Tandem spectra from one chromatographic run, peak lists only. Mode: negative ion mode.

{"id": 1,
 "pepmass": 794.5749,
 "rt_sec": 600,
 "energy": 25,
 "m_z": [168.042,224.068,259.243,283.264,303.233,508.341,794.569],
 "intensity": [31,25,67,435,1000,84,300]}

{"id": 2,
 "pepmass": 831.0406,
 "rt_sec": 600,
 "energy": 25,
 "m_z": [168.042,279.233,280.236,283.264,284.267,508.341,770.571,771.575],
 "intensity": [24,1000,143,324,41,49,307,212]}

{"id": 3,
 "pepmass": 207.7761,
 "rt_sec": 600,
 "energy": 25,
 "m_z": [81.129,86.427,103.939,105.645,168.056],
 "intensity": [832,772,853,991,1000]}

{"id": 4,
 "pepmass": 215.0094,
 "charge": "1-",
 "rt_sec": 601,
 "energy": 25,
 "m_z": [214.960,215.009,215.128],
 "intensity": [8,1000,10]}

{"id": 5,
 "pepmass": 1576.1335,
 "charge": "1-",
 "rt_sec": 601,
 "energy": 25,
 "m_z": [78.958,140.011,196.038,229.196,283.237,283.270,284.241,284.268,327.233,328.236,480.310,481.312,790.540,791.544],
 "intensity": [43,88,42,55,138,597,51,151,1000,335,182,52,847,812]}

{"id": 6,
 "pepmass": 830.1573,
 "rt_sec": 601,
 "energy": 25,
 "m_z": [168.043,279.233,283.264,508.341,770.571],
 "intensity": [21,1000,316,58,503]}

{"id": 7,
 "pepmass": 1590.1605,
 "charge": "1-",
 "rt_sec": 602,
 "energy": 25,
 "m_z": [255.233,279.233,280.237,281.249,283.265,480.311,508.340,743.536,744.556,770.571,770.730,771.575,804.566,830.591],
 "intensity": [264,914,78,709,307,41,65,62,986,1000,53,86,89,62]}

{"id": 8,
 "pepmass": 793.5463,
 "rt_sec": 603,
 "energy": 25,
 "m_z": [255.233,269.248,270.253,283.268,284.266,285.269,327.233,328.236,329.241,330.245,331.264,332.268,733.559,793.547],
 "intensity": [293,300,203,363,383,230,291,527,457,176,348,355,434,1000]}

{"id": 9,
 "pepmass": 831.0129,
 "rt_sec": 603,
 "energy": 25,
 "m_z": [168.042,279.233,280.236,283.264,284.267,508.341,770.571,771.574],
 "intensity": [22,1000,97,319,30,56,472,150]}

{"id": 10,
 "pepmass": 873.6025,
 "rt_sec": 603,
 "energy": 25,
 "m_z": [87.008,88.003,110.936,112.985,224.199,279.233,283.264,295.289,301.202,301.243,468.860,715.821,770.571],
 "intensity": [281,1000,48,81,45,136,57,46,75,95,49,49,68]}

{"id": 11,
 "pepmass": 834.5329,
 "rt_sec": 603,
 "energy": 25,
 "m_z": [152.995,279.233,280.236,281.239,282.242,283.266,284.268,285.271,286.274,419.258,747.496,772.577,773.581,774.583],
 "intensity": [88,510,760,588,244,349,235,197,71,143,139,165,139,1000]}

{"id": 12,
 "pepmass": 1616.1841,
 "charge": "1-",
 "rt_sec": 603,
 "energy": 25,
 "m_z": [85.618,279.233,283.264,508.341,770.570,830.592],
 "intensity": [36,924,310,65,1000,54]}

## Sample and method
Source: Mus musculus
Mass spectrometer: Thermo Q Exactive Plus Orbitrap
Preparation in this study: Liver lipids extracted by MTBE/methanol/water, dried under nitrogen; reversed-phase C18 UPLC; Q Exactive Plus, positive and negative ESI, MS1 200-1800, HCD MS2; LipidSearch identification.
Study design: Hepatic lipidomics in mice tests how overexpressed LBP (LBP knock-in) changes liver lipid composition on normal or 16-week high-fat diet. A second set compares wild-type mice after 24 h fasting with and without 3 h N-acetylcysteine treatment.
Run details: material: liver; time: 3 h NAC; genotype: wild type; method: negative mode, reversed phase C18; treatment: 24 h fasting then N-acetylcysteine
Title: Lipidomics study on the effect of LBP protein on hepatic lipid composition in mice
